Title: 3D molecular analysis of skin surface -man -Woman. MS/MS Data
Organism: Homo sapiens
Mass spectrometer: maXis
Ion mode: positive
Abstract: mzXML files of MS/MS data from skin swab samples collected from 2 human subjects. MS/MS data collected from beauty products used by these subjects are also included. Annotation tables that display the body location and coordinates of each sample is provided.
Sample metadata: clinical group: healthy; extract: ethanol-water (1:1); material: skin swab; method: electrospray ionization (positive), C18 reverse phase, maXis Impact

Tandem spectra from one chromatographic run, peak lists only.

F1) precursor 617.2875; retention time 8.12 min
strong (>30%): 109.098 180.093 191.113 203.873 207.874 229.168 269.997 288.952 361.178 405.290 575.097 581.362 581.859 582.365 602.408 614.104 615.370 615.426

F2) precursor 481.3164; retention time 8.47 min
strong (>30%): 156.006 173.079 197.133 215.145 223.126 228.262 248.931 262.158 335.287 337.206 350.063 399.351 409.251 414.238 440.375 463.816 478.333 479.183

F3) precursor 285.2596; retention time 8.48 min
strong (>30%): 95.082 101.059 111.088 131.099 165.168 166.989 173.124 181.173 191.028 245.002 247.238 263.045 283.156
medium (5-30%): 187.161

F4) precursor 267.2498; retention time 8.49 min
strong (>30%): 98.983 109.096 127.137 142.130 158.981 196.943 199.004 265.108 265.137 265.169
medium (5-30%): 86.024 188.853

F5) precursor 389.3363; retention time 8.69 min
strong (>30%): 117.091 149.022 155.176 167.033 255.266
medium (5-30%): 107.107 141.160 150.028 153.126 175.136 220.943 262.113 313.308 313.335 347.290 355.190 387.098 387.241

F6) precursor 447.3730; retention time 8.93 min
strong (>30%): 113.134 114.135 127.148 139.156 175.136 193.144 195.128 197.227 226.989 233.187 255.265 267.808 270.987 313.312 314.312 381.305
medium (5-30%): 134.999 214.247

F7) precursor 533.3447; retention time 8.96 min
strong (>30%): 87.113 135.001 158.021 177.109 217.111 243.830 270.973 314.283 338.971 385.022 423.022 469.388 482.946 527.019 531.313 531.350 531.397 531.808

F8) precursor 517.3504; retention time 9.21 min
strong (>30%): 134.998 233.117 381.300 515.364
medium (5-30%): 201.126 226.959 251.137 261.157 270.976 271.871 313.006 315.005 338.039 374.095 385.153 511.841 514.239 514.315

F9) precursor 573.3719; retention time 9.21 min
strong (>30%): 103.065 127.150 132.983 141.164 317.175 318.174 319.234 348.247 352.973 377.347 414.943 457.340 470.798 489.179 509.412 517.376 570.331 571.314

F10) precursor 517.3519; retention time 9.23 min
strong (>30%): 226.958 233.114 257.745 270.981 315.004 515.362
medium (5-30%): 135.001 195.137 202.988 203.993 287.084 296.175 305.238 345.097 373.825 419.042 515.257 515.516

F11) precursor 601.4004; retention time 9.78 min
strong (>30%): 135.058 239.270 245.169 271.096 315.141 331.119 351.379 354.159 359.183 431.526 437.410 443.178 563.233 574.065 594.417 597.980 598.651 599.692

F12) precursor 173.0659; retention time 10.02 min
strong (>30%): 120.511
medium (5-30%): 90.307 105.061

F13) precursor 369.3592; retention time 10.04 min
strong (>30%): 92.000 98.957 107.066 121.096 149.136 161.129 181.991 212.001 223.230 245.099 299.829 324.330 345.196 347.791 348.207 360.090 367.237 367.759

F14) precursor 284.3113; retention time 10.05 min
strong (>30%): 98.108 100.079 111.079 127.139 135.115 135.926 149.128 170.856 176.929 207.114 215.057 219.994 236.089 246.187 248.254 259.103 271.964 282.284

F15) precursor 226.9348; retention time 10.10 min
strong (>30%): 129.067 136.037 143.956 158.963 184.992 185.108 197.107 198.115 211.118 212.064 214.037 224.978
